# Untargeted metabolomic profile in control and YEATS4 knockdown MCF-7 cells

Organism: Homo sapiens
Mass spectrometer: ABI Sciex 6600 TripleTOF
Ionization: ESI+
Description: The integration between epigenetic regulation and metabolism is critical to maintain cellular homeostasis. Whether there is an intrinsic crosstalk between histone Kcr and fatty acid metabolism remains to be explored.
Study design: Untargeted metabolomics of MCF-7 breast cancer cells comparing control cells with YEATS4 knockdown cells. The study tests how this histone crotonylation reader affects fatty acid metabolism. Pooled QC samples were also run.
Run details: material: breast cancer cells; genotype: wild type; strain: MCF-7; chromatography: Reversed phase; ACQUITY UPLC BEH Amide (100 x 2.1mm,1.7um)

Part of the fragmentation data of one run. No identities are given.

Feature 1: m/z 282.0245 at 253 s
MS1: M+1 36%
64.968 (120) / 69.068 (120) / 70.066 (120) / 75.984 (120) / 96.086 (120) / 98.977 (999) / 118.071 (120) / 170.044 (120) / 176.012 (120) / 178.003 (120) / 178.936 (102) / 179.184 (102) / 180.927 (102) / 181.814 (102) / 185.218 (102) / 187.800 (102) / 198.002 (120) / 199.982 (359) / 204.011 (120) / 240.996 (478) / 254.811 (120) / 270.019 (120)

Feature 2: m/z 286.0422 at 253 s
56.969 (155) / 67.982 (466) / 70.071 (155) / 72.961 (155) / 79.955 (155) / 86.101 (155) / 98.982 (466) / 112.929 (311) / 124.047 (155) / 140.026 (155) / 147.016 (466) / 154.939 (777) / 156.954 (311) / 160.049 (311) / 172.947 (777) / 174.026 (311) / 176.043 (621) / 184.947 (621) / 186.036 (311) / 196.990 (311) / 204.043 (999) / 241.011 (311)

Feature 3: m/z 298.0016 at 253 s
53.955 (24) / 61.015 (48) / 71.955 (24) / 74.935 (24) / 81.995 (24) / 98.978 (999) / 112.927 (24) / 126.029 (72) / 132.108 (24) / 137.009 (24) / 150.026 (24) / 154.938 (24) / 167.050 (96) / 171.004 (24) / 172.950 (72) / 190.046 (48) / 191.997 (24) / 196.927 (72) / 214.970 (48) / 256.971 (568) / 274.991 (48) / 282.065 (48)

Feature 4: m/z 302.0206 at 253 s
56.968 (599) / 82.983 (200) / 84.054 (200) / 86.104 (200) / 98.979 (999) / 102.973 (400) / 104.108 (400) / 107.089 (200) / 108.012 (200) / 124.046 (200) / 138.045 (200) / 141.045 (200) / 153.030 (200) / 154.031 (200) / 154.941 (400) / 170.054 (799) / 171.061 (999) / 172.949 (400) / 204.045 (400) / 256.974 (599) / 260.972 (400) / 298.358 (400)

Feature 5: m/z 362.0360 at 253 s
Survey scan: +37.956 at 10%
86.098 (200) / 98.979 (599) / 129.004 (200) / 139.119 (200) / 145.074 (200) / 153.026 (400) / 154.036 (200) / 154.938 (200) / 170.054 (400) / 171.058 (599) / 172.945 (599) / 186.084 (400) / 189.067 (400) / 190.004 (200) / 210.938 (200) / 214.961 (999) / 230.076 (400) / 242.966 (400) / 260.968 (400) / 270.976 (400) / 302.176 (400) / 362.033 (599)

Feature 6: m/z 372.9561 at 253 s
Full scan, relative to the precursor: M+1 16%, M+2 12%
89.109 (250) / 93.990 (250) / 104.110 (999) / 151.936 (250) / 168.863 (250) / 172.939 (250) / 182.991 (250) / 184.901 (250) / 198.984 (250) / 199.988 (500) / 214.968 (999) / 218.961 (500) / 226.029 (500) / 227.125 (250) / 230.076 (250) / 236.964 (250) / 242.007 (250) / 244.023 (999) / 272.937 (250) / 277.081 (250) / 313.073 (500) / 332.044 (500)

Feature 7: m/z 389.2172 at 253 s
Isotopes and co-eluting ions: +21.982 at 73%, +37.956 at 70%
81.983 (333) / 86.101 (333) / 90.060 (333) / 111.050 (666) / 129.054 (999) / 130.059 (333) / 132.133 (333) / 156.012 (333) / 169.058 (333) / 175.946 (333) / 176.071 (333) / 214.955 (666) / 215.916 (333) / 253.044 (333) / 253.221 (285) / 256.031 (285) / 256.989 (285) / 258.009 (285) / 286.044 (333) / 319.308 (333) / 336.794 (333) / 348.020 (333)

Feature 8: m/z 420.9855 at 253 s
86.068 (250) / 104.997 (250) / 192.047 (250) / 217.000 (500) / 230.083 (250) / 233.169 (250) / 238.027 (250) / 250.907 (250) / 256.971 (500) / 258.056 (250) / 290.015 (214) / 290.185 (214) / 295.908 (214) / 297.950 (214) / 299.675 (214) / 300.091 (214) / 301.158 (999) / 334.140 (250) / 338.987 (250) / 341.138 (250) / 361.105 (250) / 385.160 (250)

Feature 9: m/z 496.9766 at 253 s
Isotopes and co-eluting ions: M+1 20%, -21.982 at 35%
64.989 (333) / 120.154 (333) / 256.974 (999) / 289.190 (333) / 301.153 (333) / 317.004 (285) / 318.796 (285) / 322.064 (285) / 325.179 (285) / 338.974 (333) / 354.142 (333) / 394.078 (333) / 396.090 (333) / 400.144 (333) / 412.022 (333) / 414.988 (333) / 421.175 (333) / 429.071 (333) / 437.084 (333) / 456.214 (333) / 478.233 (333) / 486.980 (666)

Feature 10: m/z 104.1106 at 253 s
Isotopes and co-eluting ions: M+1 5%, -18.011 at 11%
44.052 (398) / 45.037 (345) / 58.067 (776) / 59.075 (68) / 60.084 (999) / 104.111 (98)

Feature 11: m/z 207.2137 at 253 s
44.052 (27) / 45.035 (27) / 58.066 (225) / 60.083 (328) / 104.110 (999)

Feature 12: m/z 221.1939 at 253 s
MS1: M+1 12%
60.082 (38) / 104.110 (999)

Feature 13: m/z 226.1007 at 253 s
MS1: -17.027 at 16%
60.084 (25) / 102.970 (33) / 104.110 (999) / 122.993 (25)

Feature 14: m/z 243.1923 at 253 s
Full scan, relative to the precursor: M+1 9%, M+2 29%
60.082 (41) / 104.110 (999)

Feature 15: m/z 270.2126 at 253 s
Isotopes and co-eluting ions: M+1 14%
60.081 (25) / 104.110 (999)

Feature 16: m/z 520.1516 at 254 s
55.003 (39) / 104.108 (999) / 154.080 (39) / 170.065 (78) / 177.111 (39) / 196.086 (39) / 203.870 (39) / 205.114 (39) / 210.051 (39) / 223.039 (39) / 245.042 (39) / 246.146 (39) / 258.223 (39) / 271.763 (39) / 289.004 (39) / 291.832 (39) / 305.053 (39) / 399.133 (78) / 400.119 (116) / 417.141 (78) / 505.601 (78) / 520.149 (116)

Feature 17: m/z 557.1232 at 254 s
166.903 (140) / 180.896 (140) / 185.018 (140) / 200.248 (140) / 215.058 (280) / 222.194 (140) / 240.211 (140) / 244.785 (140) / 253.731 (140) / 273.018 (140) / 294.291 (140) / 308.680 (140) / 337.418 (140) / 338.697 (140) / 364.819 (140) / 365.023 (140) / 377.034 (140) / 383.067 (140) / 394.681 (140) / 426.144 (280) / 507.600 (280) / 557.124 (999)

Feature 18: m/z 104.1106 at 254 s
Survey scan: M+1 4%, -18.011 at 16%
44.052 (390) / 45.037 (363) / 58.069 (739) / 59.076 (59) / 60.084 (999) / 104.110 (89)

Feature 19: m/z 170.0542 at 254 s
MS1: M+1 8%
44.052 (78) / 45.035 (55) / 56.966 (39) / 58.066 (653) / 59.074 (61) / 60.083 (999) / 104.110 (154)

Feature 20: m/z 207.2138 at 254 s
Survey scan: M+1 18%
60.083 (63) / 104.110 (999)

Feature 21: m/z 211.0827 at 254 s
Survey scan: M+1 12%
40.956 (25) / 54.988 (51) / 55.980 (102) / 56.965 (999) / 67.982 (51) / 82.001 (51) / 82.981 (76) / 83.975 (76) / 84.962 (51) / 96.998 (51) / 97.993 (51) / 98.981 (51) / 104.107 (863) / 108.016 (102) / 110.978 (76) / 112.929 (51) / 122.039 (51) / 124.046 (76) / 140.049 (76) / 142.060 (51) / 155.027 (51) / 170.053 (51)

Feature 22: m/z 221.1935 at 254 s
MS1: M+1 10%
60.082 (35) / 104.110 (999)

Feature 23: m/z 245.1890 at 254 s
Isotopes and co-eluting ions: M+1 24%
60.082 (46) / 104.108 (999)

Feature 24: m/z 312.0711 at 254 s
56.963 (90) / 72.963 (67) / 83.978 (45) / 84.959 (45) / 86.097 (90) / 98.978 (112) / 102.972 (45) / 104.108 (192) / 105.112 (45) / 108.018 (45) / 109.992 (45) / 111.013 (45) / 124.047 (67) / 140.044 (67) / 142.055 (67) / 152.044 (67) / 170.055 (999) / 188.066 (188) / 197.992 (45) / 198.982 (90) / 230.078 (67) / 252.059 (45)

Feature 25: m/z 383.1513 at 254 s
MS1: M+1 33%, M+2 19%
86.099 (355) / 86.874 (89) / 111.133 (89) / 120.089 (89) / 132.105 (177) / 142.884 (89) / 166.091 (89) / 170.052 (999) / 187.046 (89) / 188.068 (177) / 196.058 (177) / 198.984 (89) / 210.051 (89) / 211.044 (89) / 224.049 (89) / 231.939 (89) / 252.070 (89) / 270.054 (480) / 301.156 (526) / 319.165 (177) / 323.149 (771) / 341.151 (355)

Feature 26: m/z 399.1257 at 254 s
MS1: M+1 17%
43.047 (25) / 58.933 (25) / 70.067 (25) / 83.958 (25) / 86.101 (25) / 112.040 (25) / 129.051 (25) / 136.069 (25) / 154.943 (25) / 170.044 (25) / 172.945 (49) / 268.030 (49) / 270.035 (49) / 286.034 (459) / 301.161 (49) / 312.139 (49) / 313.143 (409) / 322.142 (49) / 323.129 (49) / 341.042 (49) / 342.060 (74) / 399.127 (999)

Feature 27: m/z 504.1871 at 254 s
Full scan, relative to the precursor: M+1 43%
229.118 (22) / 253.055 (22) / 267.984 (22) / 286.049 (43) / 313.138 (22) / 314.799 (22) / 322.137 (22) / 328.043 (22) / 357.110 (43) / 370.672 (22) / 373.098 (22) / 383.157 (22) / 384.151 (43) / 391.093 (22) / 399.122 (108) / 403.099 (43) / 413.112 (22) / 414.401 (22) / 417.181 (22) / 465.109 (22) / 486.161 (22) / 504.180 (999)

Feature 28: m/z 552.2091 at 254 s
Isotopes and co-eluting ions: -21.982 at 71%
221.097 (52) / 221.951 (52) / 240.922 (52) / 252.052 (52) / 267.952 (52) / 339.077 (52) / 373.014 (52) / 399.138 (105) / 399.869 (45) / 403.130 (52) / 421.111 (52) / 425.750 (52) / 470.209 (262) / 475.854 (52) / 487.178 (105) / 490.191 (105) / 492.160 (52) / 504.173 (209) / 504.694 (52) / 511.219 (52) / 540.345 (52) / 552.202 (999)

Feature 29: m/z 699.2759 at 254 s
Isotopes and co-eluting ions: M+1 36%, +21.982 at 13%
130.107 (50) / 158.168 (50) / 176.066 (100) / 178.816 (50) / 210.053 (50) / 343.296 (50) / 348.067 (50) / 382.126 (50) / 389.178 (50) / 399.127 (50) / 421.039 (50) / 437.825 (50) / 470.218 (50) / 476.814 (50) / 550.496 (50) / 552.222 (200) / 639.300 (100) / 663.058 (50) / 677.243 (50) / 690.155 (50) / 697.125 (100) / 699.268 (999)

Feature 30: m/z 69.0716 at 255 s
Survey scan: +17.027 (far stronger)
41.042 (999) / 42.039 (428) / 43.072 (428) / 44.946 (428) / 46.927 (428) / 47.491 (428) / 47.645 (428) / 52.262 (428) / 53.012 (428) / 54.508 (428) / 54.778 (428) / 55.822 (999) / 55.975 (428) / 56.350 (428) / 57.093 (428) / 57.444 (428) / 59.029 (428) / 61.229 (428) / 62.133 (428) / 63.293 (428) / 64.099 (428) / 65.100 (428)

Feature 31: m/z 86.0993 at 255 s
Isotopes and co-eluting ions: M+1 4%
41.039 (368) / 42.035 (592) / 43.042 (45) / 44.051 (939) / 56.052 (999) / 57.059 (801) / 58.066 (32) / 70.066 (145) / 86.098 (24)

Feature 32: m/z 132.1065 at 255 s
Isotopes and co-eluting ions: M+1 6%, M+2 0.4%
41.040 (523) / 42.034 (24) / 43.055 (34) / 44.051 (999) / 45.035 (28) / 56.051 (76) / 57.059 (127) / 58.066 (42) / 69.072 (668) / 86.099 (586)

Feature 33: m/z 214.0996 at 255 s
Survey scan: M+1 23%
41.041 (42) / 44.050 (178) / 55.056 (21) / 56.049 (134) / 57.059 (198) / 58.066 (149) / 69.072 (988) / 70.068 (21) / 83.001 (236) / 86.099 (999) / 100.032 (21) / 101.013 (73) / 111.007 (85) / 124.104 (21) / 154.045 (21) / 168.091 (84) / 169.074 (21)

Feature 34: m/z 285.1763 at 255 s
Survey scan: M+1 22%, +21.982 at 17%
44.050 (130) / 56.963 (130) / 69.075 (130) / 72.949 (130) / 82.999 (261) / 86.099 (652) / 97.063 (130) / 98.978 (130) / 101.010 (130) / 111.009 (391) / 124.068 (130) / 152.061 (130) / 153.071 (261) / 154.080 (999) / 165.065 (261) / 168.062 (130) / 170.053 (521) / 171.100 (130) / 172.092 (130) / 179.062 (391) / 188.068 (261) / 283.149 (261)

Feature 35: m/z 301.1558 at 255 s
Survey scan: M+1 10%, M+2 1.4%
56.964 (228) / 69.072 (30) / 72.960 (49) / 83.978 (72) / 86.101 (183) / 111.016 (30) / 124.046 (72) / 132.105 (34) / 140.040 (141) / 142.062 (51) / 152.042 (42) / 153.028 (211) / 170.053 (999) / 179.060 (41) / 188.069 (96) / 283.151 (29) / 301.153 (46)

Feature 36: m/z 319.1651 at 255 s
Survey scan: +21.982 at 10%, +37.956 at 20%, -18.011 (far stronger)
54.989 (32) / 56.966 (159) / 83.975 (64) / 86.103 (64) / 98.978 (64) / 124.052 (64) / 139.149 (32) / 140.042 (64) / 142.062 (64) / 143.006 (32) / 153.026 (127) / 170.053 (999) / 188.064 (127) / 201.063 (64) / 206.090 (64) / 217.054 (64) / 221.033 (95) / 259.080 (95) / 272.113 (64) / 284.126 (64) / 301.158 (95) / 319.165 (64)

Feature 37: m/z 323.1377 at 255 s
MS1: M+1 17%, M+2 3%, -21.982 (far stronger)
82.972 (166) / 86.099 (663) / 98.975 (663) / 104.110 (166) / 120.065 (166) / 132.107 (166) / 153.019 (166) / 162.076 (166) / 170.057 (332) / 172.057 (332) / 174.048 (166) / 193.036 (166) / 200.822 (166) / 204.047 (166) / 205.003 (166) / 210.047 (166) / 219.073 (166) / 230.019 (166) / 240.998 (999) / 256.026 (166) / 259.001 (166) / 323.139 (663)

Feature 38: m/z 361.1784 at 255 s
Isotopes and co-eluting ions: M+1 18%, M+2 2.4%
54.988 (31) / 56.965 (51) / 72.964 (31) / 83.978 (51) / 86.099 (31) / 98.978 (478) / 116.008 (51) / 140.047 (31) / 153.023 (150) / 170.055 (999) / 184.069 (31) / 188.064 (148) / 213.057 (31) / 230.076 (660) / 255.150 (31) / 264.083 (31) / 283.140 (61) / 284.124 (62) / 301.153 (659) / 319.172 (93) / 320.135 (233) / 329.136 (41)

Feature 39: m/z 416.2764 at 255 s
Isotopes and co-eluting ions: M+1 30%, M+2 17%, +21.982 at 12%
86.095 (27) / 98.977 (40) / 129.065 (27) / 142.055 (27) / 153.030 (27) / 170.052 (103) / 188.064 (27) / 222.146 (27) / 230.074 (67) / 239.169 (54) / 249.160 (27) / 267.172 (54) / 268.150 (27) / 283.140 (27) / 284.136 (27) / 285.182 (999) / 301.151 (113) / 303.183 (87) / 320.132 (40) / 321.149 (27)

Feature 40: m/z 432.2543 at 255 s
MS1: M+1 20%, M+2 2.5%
86.101 (40) / 132.103 (53) / 170.052 (139) / 283.154 (40) / 284.126 (53) / 285.179 (67) / 301.158 (999) / 303.188 (40) / 312.079 (27) / 319.162 (120) / 337.121 (27) / 346.135 (27)

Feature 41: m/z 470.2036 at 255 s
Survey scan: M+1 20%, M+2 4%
301.156 (31) / 312.087 (10) / 319.160 (15) / 328.043 (10) / 339.114 (15) / 357.124 (24) / 395.650 (10) / 413.138 (10) / 413.666 (15) / 414.158 (15) / 470.206 (999)

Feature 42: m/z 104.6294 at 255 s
42.037 (35) / 43.021 (24) / 44.051 (505) / 44.902 (24) / 45.036 (341) / 46.039 (313) / 58.069 (622) / 58.893 (24) / 59.070 (801) / 60.083 (788) / 61.086 (999) / 77.044 (24)

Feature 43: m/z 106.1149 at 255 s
41.037 (59) / 42.035 (59) / 43.043 (51) / 43.928 (51) / 44.050 (177) / 45.060 (236) / 46.063 (236) / 47.041 (295) / 49.061 (51) / 52.074 (51) / 57.073 (118) / 58.066 (999) / 59.068 (441) / 60.082 (603) / 61.086 (374) / 62.090 (295) / 65.040 (59) / 71.952 (59) / 89.868 (59) / 89.997 (59) / 95.981 (59) / 106.114 (236)

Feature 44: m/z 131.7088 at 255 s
41.040 (531) / 42.034 (23) / 43.056 (42) / 44.051 (999) / 45.035 (36) / 55.054 (21) / 56.051 (87) / 57.059 (147) / 58.066 (46) / 69.072 (682) / 86.098 (562)

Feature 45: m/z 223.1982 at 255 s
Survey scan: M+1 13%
41.039 (54) / 44.049 (90) / 56.052 (129) / 57.059 (154) / 58.070 (72) / 60.083 (103) / 61.086 (54) / 67.054 (36) / 69.073 (505) / 70.068 (36) / 86.098 (837) / 98.977 (383) / 99.983 (90) / 104.111 (999) / 105.112 (690) / 106.114 (900) / 119.052 (36) / 141.045 (36) / 149.028 (36)

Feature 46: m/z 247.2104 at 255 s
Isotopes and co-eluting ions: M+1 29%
60.082 (42) / 104.108 (999) / 105.112 (84) / 106.121 (28) / 112.091 (28) / 118.090 (42) / 130.099 (28)

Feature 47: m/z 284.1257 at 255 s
68.034 (53) / 78.929 (53) / 98.977 (106) / 104.114 (106) / 110.040 (53) / 113.089 (53) / 118.083 (159) / 119.017 (53) / 135.037 (106) / 136.073 (106) / 137.058 (53) / 152.063 (999) / 153.028 (106) / 170.052 (53) / 178.078 (53) / 184.088 (53) / 185.086 (53) / 197.038 (53) / 198.980 (106) / 199.101 (53) / 214.932 (53) / 243.049 (106)

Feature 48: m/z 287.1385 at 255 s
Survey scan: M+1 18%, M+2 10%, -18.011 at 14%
56.042 (250) / 86.098 (749) / 98.978 (500) / 104.116 (500) / 111.002 (250) / 112.924 (250) / 118.083 (250) / 142.022 (250) / 144.815 (250) / 148.016 (250) / 152.063 (500) / 154.943 (250) / 155.936 (250) / 156.040 (500) / 158.053 (500) / 170.055 (999) / 174.050 (999) / 230.070 (500) / 241.131 (500) / 243.147 (500) / 273.109 (500) / 287.138 (749)

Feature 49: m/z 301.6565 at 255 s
56.964 (249) / 71.955 (125) / 72.963 (125) / 82.984 (62) / 83.974 (125) / 86.098 (187) / 94.003 (125) / 98.977 (125) / 102.956 (62) / 111.012 (125) / 140.042 (125) / 141.045 (125) / 142.053 (125) / 153.024 (187) / 170.052 (999) / 171.052 (311) / 179.058 (187) / 184.084 (187) / 188.066 (187) / 226.010 (125) / 254.015 (125) / 285.127 (125)

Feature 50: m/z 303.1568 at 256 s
54.962 (333) / 56.968 (333) / 78.044 (333) / 81.979 (333) / 86.101 (666) / 94.957 (333) / 98.979 (333) / 102.024 (333) / 115.852 (333) / 124.043 (333) / 128.023 (333) / 131.999 (666) / 140.044 (666) / 142.008 (333) / 143.996 (333) / 153.028 (333) / 156.015 (666) / 170.059 (999) / 171.057 (666) / 172.050 (999) / 185.086 (999) / 243.099 (666)

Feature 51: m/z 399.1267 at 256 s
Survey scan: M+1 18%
111.044 (33) / 129.049 (33) / 129.890 (33) / 136.912 (33) / 154.944 (33) / 158.978 (33) / 184.949 (33) / 204.029 (33) / 252.026 (33) / 254.080 (33) / 256.980 (33) / 268.030 (66) / 270.045 (100) / 283.966 (33) / 286.034 (388) / 287.138 (66) / 313.145 (66) / 342.057 (66) / 355.439 (66) / 358.051 (66) / 378.673 (66) / 399.127 (999)

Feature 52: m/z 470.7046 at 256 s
40.050 (58) / 71.911 (58) / 172.797 (58) / 230.979 (58) / 256.019 (115) / 286.042 (58) / 306.068 (58) / 320.837 (58) / 329.047 (58) / 337.067 (58) / 339.085 (58) / 340.074 (115) / 357.116 (58) / 358.112 (58) / 363.127 (115) / 370.069 (58) / 384.082 (58) / 393.150 (58) / 399.130 (115) / 411.146 (345) / 414.667 (115) / 470.703 (999)

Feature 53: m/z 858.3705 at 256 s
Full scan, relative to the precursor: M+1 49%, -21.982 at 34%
138.123 (70) / 140.072 (139) / 155.034 (70) / 195.779 (70) / 220.029 (70) / 383.135 (70) / 411.141 (70) / 470.218 (139) / 470.709 (139) / 471.212 (139) / 472.186 (70) / 534.627 (70) / 680.131 (70) / 695.230 (70) / 708.852 (70) / 726.175 (70) / 727.282 (999) / 727.611 (70) / 762.688 (70) / 776.192 (70) / 792.736 (70) / 793.230 (139)

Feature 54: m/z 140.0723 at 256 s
54.986 (657) / 56.965 (153) / 58.067 (660) / 59.075 (69) / 71.953 (309) / 81.058 (28) / 96.082 (37) / 98.978 (999) / 116.991 (28) / 118.090 (61)

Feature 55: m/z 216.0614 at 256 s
43.045 (32) / 49.000 (32) / 54.985 (97) / 58.067 (97) / 71.956 (65) / 72.963 (32) / 85.000 (65) / 86.103 (65) / 97.968 (65) / 98.977 (999) / 99.097 (32) / 100.076 (65) / 103.011 (65) / 113.005 (32) / 116.989 (32) / 118.093 (65) / 126.990 (32) / 142.022 (129) / 145.005 (32) / 156.038 (65) / 157.038 (65) / 172.072 (161)

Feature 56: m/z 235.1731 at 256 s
56.964 (35) / 58.065 (65) / 59.075 (58) / 98.979 (23) / 118.088 (999)

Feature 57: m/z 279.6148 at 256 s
56.969 (116) / 72.961 (58) / 86.099 (232) / 98.979 (116) / 118.091 (232) / 121.029 (58) / 122.032 (58) / 128.012 (58) / 129.016 (58) / 149.030 (999) / 150.026 (232) / 153.984 (58) / 155.987 (58) / 157.144 (58) / 157.827 (58) / 158.032 (116) / 162.795 (58) / 170.057 (116) / 177.988 (58) / 183.930 (58) / 199.057 (116) / 201.045 (58)

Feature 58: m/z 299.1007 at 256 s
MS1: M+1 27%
55.980 (53) / 83.978 (27) / 98.977 (53) / 99.973 (27) / 128.004 (999) / 137.988 (53) / 146.019 (27) / 149.030 (27) / 155.999 (220) / 158.014 (67) / 182.055 (27) / 183.996 (67) / 186.051 (40) / 192.037 (27) / 200.064 (675) / 210.051 (333) / 228.064 (27) / 240.059 (237) / 240.996 (27) / 258.074 (770) / 276.083 (67) / 280.987 (27)

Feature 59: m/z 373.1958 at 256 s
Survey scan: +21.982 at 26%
48.036 (56) / 71.085 (56) / 83.975 (56) / 104.114 (56) / 128.009 (281) / 184.088 (765) / 194.068 (112) / 200.065 (281) / 202.102 (112) / 210.055 (169) / 224.087 (112) / 240.074 (112) / 242.092 (999) / 243.134 (225) / 258.076 (281) / 260.119 (112) / 276.085 (112) / 313.073 (112) / 325.181 (112) / 332.049 (112) / 355.188 (169) / 373.201 (225)

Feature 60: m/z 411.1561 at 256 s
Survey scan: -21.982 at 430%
43.903 (98) / 61.886 (98) / 86.095 (98) / 90.017 (98) / 132.108 (98) / 140.097 (98) / 164.916 (98) / 184.095 (195) / 205.006 (98) / 214.965 (98) / 232.029 (195) / 238.001 (195) / 250.048 (195) / 280.053 (999) / 281.086 (625) / 298.083 (195) / 328.046 (390) / 329.068 (293) / 337.085 (293) / 363.138 (616) / 393.141 (390) / 411.155 (748)

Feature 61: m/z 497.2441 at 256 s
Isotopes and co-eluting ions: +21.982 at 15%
74.060 (173) / 86.932 (173) / 95.077 (173) / 115.040 (173) / 120.085 (999) / 132.104 (173) / 185.102 (520) / 187.109 (173) / 203.112 (520) / 221.120 (520) / 230.089 (173) / 231.105 (347) / 237.078 (173) / 249.127 (520) / 259.118 (694) / 277.137 (173) / 280.067 (173) / 281.084 (173) / 332.170 (347) / 411.163 (520) / 461.213 (347) / 479.211 (347)

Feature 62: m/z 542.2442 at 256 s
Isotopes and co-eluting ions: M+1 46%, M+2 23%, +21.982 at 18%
54.913 (45) / 68.042 (45) / 112.139 (45) / 185.228 (45) / 277.106 (45) / 290.104 (45) / 291.331 (89) / 295.280 (45) / 309.065 (45) / 311.035 (45) / 319.069 (45) / 323.852 (45) / 332.175 (45) / 363.116 (45) / 369.745 (45) / 409.868 (45) / 411.146 (999) / 416.343 (45) / 428.055 (45) / 429.155 (179) / 434.136 (89) / 446.112 (89)

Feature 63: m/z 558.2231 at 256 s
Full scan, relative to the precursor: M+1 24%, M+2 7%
140.070 (24) / 325.059 (24) / 376.090 (37) / 379.105 (37) / 397.108 (24) / 409.120 (37) / 427.120 (999) / 445.139 (49) / 524.227 (24) / 558.226 (120)
